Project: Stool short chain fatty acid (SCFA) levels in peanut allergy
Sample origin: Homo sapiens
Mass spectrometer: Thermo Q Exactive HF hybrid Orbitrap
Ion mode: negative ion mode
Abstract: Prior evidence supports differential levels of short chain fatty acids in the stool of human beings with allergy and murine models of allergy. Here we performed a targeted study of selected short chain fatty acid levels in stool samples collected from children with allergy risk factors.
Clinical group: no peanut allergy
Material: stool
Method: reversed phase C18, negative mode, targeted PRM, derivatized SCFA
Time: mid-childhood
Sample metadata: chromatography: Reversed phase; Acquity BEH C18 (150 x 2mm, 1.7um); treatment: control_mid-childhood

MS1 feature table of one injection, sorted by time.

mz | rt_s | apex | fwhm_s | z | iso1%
252.9960 | 589 | 1.2e4 | 28 | - | -
315.1596 | 589 | 6.7e3 | 2 | - | -
488.0801 | 590 | 1.4e4 | 18 | - | -
453.1622 | 590 | 1.1e4 | 3 | - | -
181.0154 | 590 | 9.4e3 | 6 | - | -
424.1015 | 590 | 7.2e3 | 4 | - | -
336.8553 | 590 | 6.2e3 | 6 | - | -
264.9087 | 590 | 5.8e3 | 2 | - | -
388.8777 | 590 | 6.9e3 | 7 | - | -
463.1378 | 590 | 1.4e4 | 6 | - | -
199.8986 | 590 | 1.3e4 | 29 | - | -
196.9429 | 590 | 8.7e3 | 36 | - | -
174.9959 | 590 | 1.5e4 | 12 | - | -
359.1703 | 590 | 7.3e3 | 5 | - | -
239.9343 | 590 | 6.5e3 | 19 | - | -
383.1336 | 590 | 6.2e3 | 3 | - | -
384.8838 | 590 | 5.8e3 | 3 | - | -
325.2873 | 591 | 1.2e4 | 4 | - | -
297.0643 | 591 | 9.7e3 | 3 | - | -
345.9011 | 591 | 9.2e3 | 83 | - | -
200.1282 | 591 | 8.2e3 | 22 | - | -
286.9077 | 591 | 7.3e3 | 17 | - | -
403.8777 | 591 | 6.8e3 | 12 | - | -
297.1162 | 591 | 6.2e3 | 2 | - | -
313.8800 | 591 | 5.9e3 | 3 | - | -
174.9151 | 591 | 5.9e3 | 3 | - | -
342.8722 | 591 | 5.9e3 | 5 | - | -
224.8822 | 591 | 1.0e4 | 61 | - | -
154.9949 | 591 | 7.4e3 | 10 | - | -
385.1215 | 591 | 7.3e3 | 11 | - | -
229.9003 | 591 | 7.3e3 | 24 | - | -
339.9092 | 591 | 7.2e3 | 3 | - | -
219.8445 | 591 | 6.2e3 | 2 | - | -
248.8992 | 591 | 1.1e4 | 36 | - | -
458.8609 | 591 | 6.4e3 | 3 | - | -
459.8836 | 591 | 6.3e3 | 10 | - | -
164.0453 | 592 | 6.8e3 | 4 | - | -
197.9221 | 592 | 8.5e3 | 5 | - | -
396.1536 | 592 | 7.9e3 | 18 | - | -
235.8610 | 592 | 7.7e3 | 38 | - | -
